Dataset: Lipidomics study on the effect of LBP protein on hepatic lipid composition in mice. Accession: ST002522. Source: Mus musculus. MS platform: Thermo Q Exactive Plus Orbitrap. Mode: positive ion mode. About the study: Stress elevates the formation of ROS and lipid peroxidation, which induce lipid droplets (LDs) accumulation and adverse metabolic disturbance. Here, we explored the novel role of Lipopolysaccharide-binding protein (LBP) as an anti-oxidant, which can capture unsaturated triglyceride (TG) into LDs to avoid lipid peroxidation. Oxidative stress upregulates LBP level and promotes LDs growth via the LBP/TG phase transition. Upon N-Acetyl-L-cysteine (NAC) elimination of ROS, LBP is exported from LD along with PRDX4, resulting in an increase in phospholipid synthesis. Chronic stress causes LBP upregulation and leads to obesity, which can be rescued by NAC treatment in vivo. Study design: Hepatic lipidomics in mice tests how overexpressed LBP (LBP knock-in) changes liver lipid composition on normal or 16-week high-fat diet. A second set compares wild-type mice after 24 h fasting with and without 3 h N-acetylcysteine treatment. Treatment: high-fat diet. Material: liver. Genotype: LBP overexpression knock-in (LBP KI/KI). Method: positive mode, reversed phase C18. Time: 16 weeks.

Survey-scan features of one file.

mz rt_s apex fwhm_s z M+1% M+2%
246.244 661 7.8e4 28 - - -
302.307 661 7.5e4 25 - - -
800.621 662 2.3e6 7 1 52 15
816.555 662 5.7e5 7 1 52 16
452.485 662 2.7e5 7 - - -
766.616 662 2.4e5 7 - - -
822.603 662 2.3e5 7 1 54 -
780.591 662 1.3e5 12 - - -
478.391 662 1.0e5 26 - - -
792.556 664 1.3e6 7 1 48 -
862.636 664 1.2e6 8 1 56 19
814.537 664 5.3e5 7 1 49 -
860.619 664 3.9e5 8 1 58 -
627.500 664 3.4e5 8 1 48 -
622.545 664 2.4e5 8 1 56 -
882.526 664 1.2e5 5 - - -
629.556 664 8.1e4 11 - - -
884.618 665 1.2e5 5 1 66 -
826.637 666 1.7e5 8 - - -
732.557 666 1.0e5 8 - - -
815.635 666 9.0e4 6 - - -
550.631 668 3.9e5 17 1 46 -
782.573 669 1.1e6 7 1 53 -
774.545 669 1.0e6 7 1 55 13
796.527 669 4.8e5 7 1 54 -
778.579 669 4.0e5 7 1 60 -
702.547 669 3.5e5 7 1 46 -
804.556 669 2.7e5 7 - - -
864.514 669 1.3e5 6 - - -
772.625 670 2.2e5 8 1 47 -
424.899 672 9.1e4 28 - - -
372.884 672 7.4e4 23 - - -
563.468 675 3.6e5 7 1 35 -
852.575 675 2.8e5 7 - - -
558.512 675 9.8e4 6 - - -
277.911 675 8.5e4 28 - - -
579.442 675 8.3e4 6 - - -
216.924 675 8.1e4 26 - - -
784.587 676 1.5e6 8 1 49 -
617.517 678 5.8e5 6 1 43 -
905.839 678 2.8e5 14 - - -
819.600 678 2.4e5 8 - - -
901.807 678 2.4e5 10 - - -
898.788 678 2.2e5 11 - - -
704.562 678 1.3e5 6 - - -
268.200 678 8.4e4 37 - - -
807.639 679 9.9e5 7 1 46 11
826.636 679 6.6e5 7 1 58 -
1470.910 679 3.9e5 7 1 85 30
643.534 679 2.7e5 8 1 47 -
1492.893 679 2.5e5 7 - - -
614.574 679 9.3e4 40 - - -
371.281 679 8.2e4 41 - - -
312.227 679 7.9e4 61 - - -
681.489 680 1.9e6 8 1 48 -
688.591 680 1.7e6 8 1 47 11
605.457 680 1.5e6 5 1 32 12
549.490 680 6.4e5 8 1 40 -
846.673 680 4.8e5 7 - - -
1204.783 680 4.8e5 8 1 75 27
613.562 680 4.2e5 10 - - -
754.579 680 3.8e5 5 1 50 -
908.572 680 3.2e5 8 1 60 -
872.572 680 3.1e5 8 1 50 -
1155.976 680 3.1e5 5 - - -
849.613 680 2.9e5 7 1 39 -
832.655 680 2.8e5 5 - - -
1187.754 680 2.8e5 7 1 70 -
1209.738 680 2.6e5 8 1 55 44
285.244 680 2.2e5 40 - - -
599.507 680 1.8e5 12 - - -
997.535 680 1.8e5 5 - - -
1024.523 680 1.6e5 5 - - -
567.501 680 1.2e5 5 - - -
383.318 680 8.8e4 27 - - -
812.547 680 8.6e4 13 - - -
209.082 680 8.3e4 102 - - -
878.590 682 2.2e6 8 1 48 16
826.576 682 1.7e6 7 1 48 15
811.103 682 7.0e5 5 - - -
868.562 682 4.3e5 8 1 51 39
847.672 682 4.2e5 7 - - -
946.576 682 3.6e5 8 1 61 -
930.553 682 3.3e5 10 1 52 -
301.548 682 3.0e5 7 - - -
799.607 682 3.0e5 5 2 143 -
888.546 682 2.9e5 8 - - -
895.581 682 2.8e5 8 - - -
940.561 682 2.6e5 8 1 55 -
413.787 682 2.1e5 7 - - -
202.647 682 2.1e5 5 - - -
730.578 682 1.7e5 7 - - -
956.532 682 1.7e5 7 - - -
960.498 682 1.3e5 7 - - -
714.608 682 1.2e5 11 - - -
315.254 682 1.2e5 38 - - -
1014.568 682 1.1e5 7 - - -
845.614 682 8.5e4 12 - - -
796.587 683 2.2e6 7 1 47 14
691.531 683 8.9e5 7 1 39 16
860.618 683 8.2e5 7 1 75 -
686.576 683 7.0e5 8 1 64 -
818.570 683 4.7e5 7 - - -
864.651 683 3.4e5 10 1 82 -
707.506 683 2.7e5 7 - - -
820.589 683 2.3e5 7 - - -
728.562 683 2.1e5 11 - - -
227.165 683 9.3e4 22 - - -
311.259 684 6.7e5 18 1 23 -
223.097 684 9.9e4 12 - - -
780.638 684 8.2e4 8 - - -
811.672 686 2.3e6 8 1 60 15
833.655 686 5.2e5 9 1 56 17
771.577 686 1.3e5 5 - - -
466.500 687 2.0e5 5 - - -
767.584 687 1.0e5 13 - - -
836.618 688 6.9e5 15 1 50 -
904.605 688 1.7e5 14 1 56 -
330.302 688 8.0e4 60 - - -
312.890 688 7.7e4 62 - - -
785.657 690 2.0e6 8 1 43 -
807.638 690 3.8e5 8 - - -
253.144 691 7.7e4 8 - - -
290.270 691 7.4e4 59 - - -
683.486 692 1.5e6 7 1 44 9
694.637 692 4.4e5 7 1 45 -
673.457 692 3.7e5 8 1 35 40
1116.112 692 2.1e5 5 - - -
680.620 692 1.8e5 5 - - -
624.239 692 1.8e5 12 - - -
757.429 692 1.4e5 5 - - -
211.170 692 1.0e5 102 - - -
906.848 692 9.7e4 26 - - -
556.444 692 9.7e4 78 - - -
516.428 692 9.4e4 113 - - -
302.307 692 8.9e4 32 - - -
686.446 692 8.8e4 37 - - -
344.244 692 7.5e4 11 - - -
593.516 694 1.2e6 7 1 39 -
677.468 694 4.4e5 7 - - -
745.458 694 3.6e5 7 1 52 -
735.450 694 3.4e5 7 1 49 -
778.577 694 3.1e5 7 - - -
813.445 694 2.9e5 7 - - -
245.228 694 2.5e5 68 - - -
730.576 694 2.1e5 5 - - -
447.349 694 1.3e5 53 - - -
765.393 694 1.3e5 5 - - -
751.473 694 1.3e5 5 - - -
211.134 694 1.2e5 27 - - -
328.259 694 1.2e5 48 - - -
478.391 694 1.2e5 14 - - -
219.212 694 1.1e5 70 - - -
225.113 694 9.4e4 98 - - -
807.576 694 9.3e4 16 - - -
600.471 694 9.1e4 19 - - -
275.279 694 9.0e4 29 - - -
246.244 694 8.8e4 23 - - -
298.275 694 8.1e4 62 - - -
903.746 694 7.9e4 25 - - -
302.234 694 7.7e4 62 - - -
321.243 694 7.4e4 12 - - -
356.290 694 7.3e4 97 - - -
1234.023 695 1.1e6 7 1 85 40
900.804 695 2.7e5 7 - - -
720.558 695 2.2e5 7 1 49 -
817.645 695 1.5e5 19 - - -
464.375 695 1.1e5 14 - - -
445.122 695 1.1e5 29 - - -
600.523 695 1.0e5 21 - - -
237.150 695 1.0e5 74 - - -
251.238 695 1.0e5 106 - - -
500.397 695 8.7e4 57 - - -
383.318 695 8.6e4 54 - - -
530.408 695 8.3e4 61 - - -
588.535 696 6.1e5 7 1 43 -
566.553 696 6.0e5 7 1 41 -
548.542 696 3.1e5 7 - - -
220.936 696 2.6e5 65 - - -
316.286 696 1.9e5 333 - - -
700.478 696 1.8e5 11 1 50 -
307.191 696 1.1e5 28 - - -
351.255 696 9.8e4 15 - - -
329.270 696 9.6e4 65 - - -
265.004 696 9.0e4 23 - - -
294.216 696 8.8e4 36 - - -
221.118 696 7.3e4 49 - - -
601.522 698 1.4e6 7 1 44 11
1260.040 698 1.3e6 5 1 84 36
339.291 698 1.3e6 19 1 22 -
619.533 698 1.3e6 5 1 45 -
709.502 698 8.5e5 7 1 39 -
663.571 698 6.2e5 7 - - -
703.485 698 3.1e5 5 - - -
720.653 698 2.4e5 5 - - -
761.465 698 2.4e5 5 - - -
771.473 698 2.2e5 5 - - -
783.446 698 1.0e5 5 - - -
243.160 698 1.0e5 108 - - -
528.429 698 7.4e4 90 - - -
